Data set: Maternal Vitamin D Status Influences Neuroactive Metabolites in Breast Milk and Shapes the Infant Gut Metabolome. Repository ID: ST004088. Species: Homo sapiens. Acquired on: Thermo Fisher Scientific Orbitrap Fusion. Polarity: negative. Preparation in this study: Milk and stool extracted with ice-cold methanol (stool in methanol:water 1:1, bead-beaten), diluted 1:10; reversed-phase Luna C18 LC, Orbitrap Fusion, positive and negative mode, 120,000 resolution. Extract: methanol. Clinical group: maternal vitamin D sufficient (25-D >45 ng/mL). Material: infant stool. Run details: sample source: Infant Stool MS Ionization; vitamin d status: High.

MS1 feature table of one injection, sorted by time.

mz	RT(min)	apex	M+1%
357.0329	15.05	6.1e4	14
239.1289	15.08	1.1e5	16
255.1140	15.08	1.0e5	-
257.1660	15.08	2.8e4	-
229.1081	15.08	2.4e4	14
195.1390	15.09	2.9e4	15
121.0294	15.10	4.0e4	-
202.0715	15.10	1.9e4	-
158.9786	15.11	6.1e4	-
243.0874	15.11	4.3e4	13
513.3005	15.11	2.2e4	-
331.1297	15.12	7.9e4	24
315.1350	15.12	5.1e4	24
614.2715	15.13	1.8e4	40
313.1193	15.16	4.4e4	-
117.9286	15.16	4.3e4	-
301.1192	15.17	2.4e4	-
258.1330	15.17	2.2e4	-
257.1296	15.20	1.3e5	-
333.1453	15.20	6.5e4	22
497.3120	15.20	4.6e4	31
121.0294	15.20	4.2e4	-
220.0979	15.20	3.9e4	17
508.0224	15.20	3.0e4	-
297.0978	15.20	2.0e4	-
117.0556	15.22	4.0e4	-
283.1187	15.24	8.9e4	16
117.9286	15.24	4.2e4	-
174.9561	15.25	8.1e4	-
421.2593	15.26	9.5e4	-
499.3277	15.26	5.5e4	32
319.1296	15.26	1.8e4	-
201.1133	15.29	4.7e4	-
243.1238	15.29	1.8e4	-
112.9855	15.30	6.8e4	-
227.0925	15.30	5.9e4	13
422.2627	15.30	2.5e4	15
245.1394	15.30	2.2e4	-
527.3227	15.31	1.9e4	-
199.0977	15.32	4.9e4	-
117.0192	15.34	6.1e4	-
121.0294	15.35	4.4e4	-
286.0390	15.36	4.6e4	-
315.1350	15.36	4.4e4	17
237.1132	15.36	2.6e4	20
131.0349	15.36	2.0e4	-
331.1297	15.37	3.4e4	18
529.3383	15.37	2.3e4	37
255.1140	15.38	8.6e4	16
145.0506	15.38	4.8e4	6
179.0350	15.39	2.2e4	-
117.0192	15.40	6.0e4	-
144.9918	15.41	2.1e4	-
464.1860	15.41	2.1e4	-
145.9307	15.41	1.0e5	-
144.0666	15.42	6.5e4	-
393.2280	15.42	3.7e4	31
151.0401	15.45	3.3e4	-
144.0666	15.47	6.2e4	-
117.0192	15.47	5.6e4	-
117.9286	15.49	4.1e4	-
317.1140	15.50	2.1e4	-
327.2650	15.50	3.4e4	-
491.2627	15.51	3.5e4	29
117.0192	15.52	5.5e4	-
459.2518	15.52	2.9e4	31
121.0294	15.53	4.1e4	-
568.1971	15.53	3.8e4	33
514.3467	15.57	2.0e4	-
585.2714	15.60	6.4e4	41
303.2175	15.60	2.9e4	-
182.9951	15.60	2.8e4	-
117.0192	15.60	5.6e4	-
117.9286	15.60	4.0e4	-
130.0590	15.61	3.4e4	-
513.3433	15.62	6.3e4	-
453.2857	15.62	2.4e4	-
223.0283	15.62	2.2e4	-
188.0353	15.64	2.0e4	-
144.0666	15.66	5.9e4	-
533.3233	15.66	2.0e4	34
201.1133	15.67	1.2e5	-
491.2147	15.67	6.7e4	-
117.9286	15.68	4.4e4	-
468.2139	15.71	7.3e4	26
121.0294	15.71	3.8e4	-
285.0831	15.73	7.2e4	7
112.9855	15.73	6.6e4	-
145.0506	15.73	4.5e4	-
244.9987	15.74	3.5e4	-
239.0777	15.76	3.1e4	-
207.9311	15.77	7.7e4	-
145.0506	15.78	4.4e4	-
584.2591	15.78	2.0e4	-
112.9855	15.80	6.5e4	-
117.9286	15.81	4.2e4	-
583.2558	15.81	3.9e4	-
268.1636	15.82	3.5e4	-
599.3368	15.82	3.1e4	38
171.1026	15.82	2.0e4	-
242.1034	15.82	2.0e4	-
144.0666	15.84	6.6e4	-
117.0192	15.84	6.0e4	-
179.0350	15.84	2.8e4	-
481.3171	15.84	2.7e4	-
567.3170	15.84	2.4e4	-
138.0196	15.85	2.0e4	-
145.0506	15.86	4.1e4	-
585.2714	15.88	6.7e4	39
121.0294	15.88	4.0e4	-
627.3428	15.91	6.0e4	37
210.0772	15.91	4.2e4	-
495.2964	15.91	2.5e4	34
258.0442	15.92	3.2e4	13
112.9855	15.93	6.6e4	-
117.9286	15.93	4.4e4	-
461.1850	15.94	3.5e4	32
529.3383	15.97	3.3e4	28
112.9855	15.98	6.6e4	-
117.0192	15.98	6.5e4	-
121.0294	15.99	4.2e4	-
490.2633	16.02	2.0e4	-
607.3133	16.03	1.1e5	-
608.3167	16.05	4.1e4	-
362.9824	16.05	1.9e4	-
202.0852	16.05	1.8e4	-
112.9855	16.06	6.6e4	-
362.9558	16.07	1.9e4	-
534.3074	16.08	7.4e4	31
480.2140	16.11	1.2e5	28
112.9855	16.11	7.1e4	-
145.0506	16.11	4.5e4	-
117.9286	16.12	4.2e4	-
488.2404	16.13	7.8e4	-
341.9990	16.13	6.5e4	-
174.9561	16.16	6.8e4	-
362.9555	16.17	1.9e4	-
381.2279	16.18	2.6e4	26
144.0666	16.20	5.9e4	-
378.2858	16.20	2.7e4	-
145.0506	16.20	3.8e4	-
213.1132	16.21	2.4e4	-
144.0666	16.23	6.4e4	-
117.0192	16.23	5.8e4	-
462.2860	16.25	4.5e4	32
145.0506	16.26	4.1e4	-
331.9704	16.26	2.6e4	-
524.3441	16.27	2.8e4	31
146.0723	16.27	2.2e4	-
566.3150	16.28	2.1e4	-
362.9823	16.28	2.1e4	-
112.9855	16.28	7.1e4	-
117.9286	16.30	4.2e4	11
482.2296	16.30	3.3e4	26
362.9558	16.30	2.0e4	-
546.2896	16.31	2.7e4	40
401.0776	16.31	2.4e4	-
535.3390	16.32	7.5e4	31
117.0192	16.32	6.1e4	-
145.0506	16.32	4.6e4	-
603.2820	16.32	3.5e4	-
481.3170	16.33	1.0e5	33
592.3487	16.33	2.0e4	39
483.3327	16.35	2.1e4	-
476.2323	16.36	1.9e4	21
117.9286	16.37	4.4e4	-
509.3120	16.39	2.4e4	-
112.9855	16.40	7.4e4	-
405.2644	16.40	4.2e4	-
241.0506	16.40	1.8e4	18
516.2095	16.40	4.4e4	31
514.1939	16.40	2.8e4	29
462.1884	16.40	2.3e4	-
353.0312	16.42	2.0e4	-
362.9827	16.42	2.2e4	-
583.3119	16.43	1.0e5	35
461.1850	16.44	9.7e4	-
313.1193	16.44	5.1e4	19
145.0506	16.44	4.3e4	-
379.2122	16.46	4.3e4	-
391.2487	16.47	2.3e4	26
629.3538	16.50	2.6e4	-
211.0976	16.50	1.8e4	-
497.3120	16.51	3.8e4	32
117.0192	16.53	5.7e4	-
479.3014	16.53	5.2e4	32
202.0513	16.53	4.9e4	-
145.0506	16.53	4.6e4	-
483.2534	16.53	4.2e4	27
464.1826	16.53	7.7e4	-
362.9556	16.53	1.9e4	-
569.3327	16.54	4.0e4	-
163.0401	16.56	2.6e4	-
465.1861	16.57	2.3e4	-
362.9558	16.58	2.2e4	-
476.3017	16.59	2.3e4	33
508.3491	16.59	2.3e4	35
345.1815	16.59	2.2e4	-
315.1350	16.60	7.4e4	-
389.2079	16.60	4.1e4	26
475.2677	16.60	2.1e4	34
482.3205	16.60	2.0e4	-
443.2569	16.60	1.9e4	38
621.2924	16.61	2.8e4	43
639.3031	16.61	2.7e4	-
144.0666	16.62	6.0e4	-
362.9824	16.64	1.9e4	-
145.0506	16.64	4.3e4	-
366.1740	16.64	2.1e4	26
550.1872	16.69	5.5e4	43
505.1896	16.69	1.8e4	31
473.2519	16.70	6.8e4	-
441.2412	16.70	6.4e4	32
466.1982	16.70	2.3e4	-
362.2909	16.72	7.2e4	23
242.1762	16.72	3.1e4	21
318.1742	16.72	1.9e4	-
145.0506	16.72	4.3e4	-
613.3588	16.72	4.0e4	31
615.2124	16.72	2.0e4	-
474.2554	16.72	1.9e4	-
112.9855	16.73	6.4e4	-
248.0976	16.76	2.8e4	-
145.0506	16.77	3.8e4	-
144.0666	16.78	6.1e4	-
313.1193	16.78	2.1e4	22
362.9828	16.80	2.4e4	-
403.2487	16.81	4.4e4	31
471.2362	16.81	3.0e4	26
594.1765	16.81	2.6e4	34
362.9555	16.82	2.1e4	-
117.0192	16.83	5.8e4	-
568.3275	16.83	3.3e4	-
402.0104	16.85	2.4e4	-
283.1187	16.86	3.1e4	17
353.0307	16.86	2.0e4	-
145.0506	16.89	4.4e4	-
643.3694	16.89	4.6e4	37
324.0330	16.90	2.6e4	-
343.9960	16.91	2.5e4	-
524.3416	16.92	2.9e4	38
306.0226	16.93	4.4e4	-
503.2321	16.94	8.2e4	29
496.3361	16.94	2.2e4	-
117.0192	16.94	6.1e4	-
464.3017	16.94	5.9e4	29
460.0985	16.94	3.5e4	-
112.9855	16.95	7.0e4	-
497.3484	16.95	2.4e4	32
353.0311	16.95	2.0e4	-
145.0506	16.96	4.3e4	-
192.9288	16.96	2.4e4	-
458.1015	16.97	8.9e4	18
610.3592	16.97	7.5e4	35
495.3327	16.97	7.0e4	-
117.9286	16.97	3.8e4	-
584.2321	16.97	2.3e4	31
112.9855	16.98	7.0e4	-
144.0666	16.98	6.3e4	-
387.1922	16.99	4.6e4	28
342.1739	16.99	4.5e4	20
261.0256	16.99	2.3e4	-
466.1348	16.99	2.1e4	-
465.3220	17.00	2.1e4	-
217.0424	17.02	2.6e4	13
362.9556	17.02	2.1e4	-
227.1289	17.04	2.1e4	-
362.9829	17.04	2.0e4	-
117.0192	17.05	5.3e4	-
432.1775	17.05	2.1e4	27
475.2677	17.07	6.5e4	30
552.2029	17.07	4.2e4	-
443.2569	17.08	5.7e4	24
401.0776	17.10	2.0e4	-
553.2096	17.10	1.9e4	-
525.2162	17.10	2.1e4	29
117.0192	17.12	5.6e4	-
121.0294	17.12	3.1e4	-
550.3210	17.12	9.7e4	35
423.2750	17.15	1.8e4	-
117.0192	17.15	5.4e4	-
112.9855	17.17	7.5e4	-
117.9286	17.17	3.8e4	-
393.2644	17.17	4.1e4	23
301.1556	17.17	3.0e4	21
371.2435	17.17	2.4e4	27
439.2701	17.17	2.2e4	-
144.0666	17.19	6.2e4	-
117.0192	17.20	5.6e4	-
448.2423	17.20	4.3e4	17
337.1570	17.20	2.2e4	-
387.1141	17.20	6.6e4	13
624.3385	17.21	4.5e4	37
401.2332	17.21	3.8e4	-
495.3328	17.22	1.2e5	34
463.3064	17.22	5.0e4	29
461.2907	17.24	2.6e4	31
405.2446	17.24	1.9e4	-
368.1897	17.26	8.5e4	23
451.2501	17.26	4.1e4	-
546.1929	17.26	1.9e4	-
505.1896	17.27	5.5e4	30
553.1955	17.27	3.4e4	37
267.1603	17.27	3.2e4	-
535.2226	17.27	2.0e4	27
442.2448	17.28	6.1e4	-
451.2889	17.28	5.7e4	25
474.2554	17.28	5.4e4	17
405.2803	17.28	4.3e4	24
443.2385	17.29	6.8e4	29
523.2661	17.29	2.7e4	32
509.3120	17.29	2.3e4	-
453.9716	17.29	1.9e4	-
539.2957	17.30	3.3e4	60
112.8176	17.31	2.6e4	-
523.2005	17.32	3.5e4	-
355.2486	17.33	2.6e4	-
451.2897	17.35	5.2e4	26
405.2812	17.35	3.2e4	-
451.2965	17.35	2.3e4	-
131.0713	17.36	6.8e4	-
362.9558	17.37	2.0e4	-
145.0506	17.39	3.9e4	-
194.9886	17.40	2.2e4	-
117.0192	17.42	5.6e4	-
411.1844	17.42	6.3e4	25
453.2855	17.43	1.1e5	30
534.3437	17.43	5.4e4	43
570.3431	17.43	4.2e4	-
117.9286	17.44	3.6e4	-
603.2820	17.46	1.9e4	41
439.2255	17.47	5.1e4	-
548.1715	17.47	4.7e4	36
467.2649	17.47	2.4e4	30
399.1844	17.48	8.5e4	-
471.2363	17.48	6.0e4	30
362.9554	17.48	2.0e4	-
112.9855	17.50	6.8e4	-
451.2613	17.51	4.4e4	-
437.2907	17.51	3.1e4	29
307.1186	17.51	2.1e4	-
496.3361	17.52	8.7e4	-
362.9827	17.52	2.3e4	-
117.0192	17.53	5.8e4	-
344.1897	17.55	3.7e4	-
629.2248	17.55	2.2e4	49
400.1878	17.55	2.1e4	-
112.9855	17.56	7.2e4	-
627.3745	17.56	3.6e4	40
267.1603	17.56	2.0e4	-
396.1928	17.56	1.8e4	-
129.0557	17.58	8.9e4	-
553.3384	17.58	9.2e4	36
131.0713	17.58	7.8e4	-
395.1895	17.59	6.9e4	-
387.2861	17.59	4.6e4	21
146.9233	17.61	1.9e4	-
117.0192	17.62	6.1e4	-
362.9826	17.62	2.1e4	-
599.2507	17.64	4.4e4	37
352.8532	17.64	3.9e4	-
362.9557	17.64	2.4e4	-
178.8404	17.64	1.8e4	-
112.9855	17.65	7.4e4	-
145.9307	17.66	8.0e4	-
207.9311	17.66	5.6e4	-
461.1850	17.66	2.4e4	27
493.3171	17.68	9.0e4	29
129.0557	17.69	9.4e4	-
145.0506	17.69	4.8e4	-
202.0714	17.69	1.8e4	-
407.2800	17.72	1.1e5	26
475.2677	17.72	2.4e4	31
241.1445	17.72	2.1e4	-
117.9286	17.72	3.7e4	-
343.1183	17.72	3.6e4	20
377.2330	17.72	2.6e4	-
368.1897	17.73	2.1e4	19
443.2568	17.73	2.0e4	-
479.3014	17.76	5.2e4	32
467.2795	17.77	8.3e4	24
145.0506	17.79	4.6e4	-
461.2908	17.80	2.5e4	30
174.9561	17.81	6.1e4	-
144.0666	17.82	6.5e4	-
362.9832	17.83	2.0e4	-
190.9284	17.84	7.9e4	5
117.9286	17.84	3.9e4	-
362.9557	17.84	2.3e4	-
221.0819	17.87	4.3e4	-
145.0506	17.87	4.1e4	-
227.1289	17.87	3.2e4	-
329.2331	17.87	2.5e4	25
225.8973	17.87	2.3e4	-
112.9855	17.87	7.9e4	-
203.9367	17.87	2.1e4	-
473.2392	17.89	3.0e4	-
362.9556	17.90	2.5e4	-
117.9286	17.92	3.7e4	-
307.8558	17.93	3.1e4	-
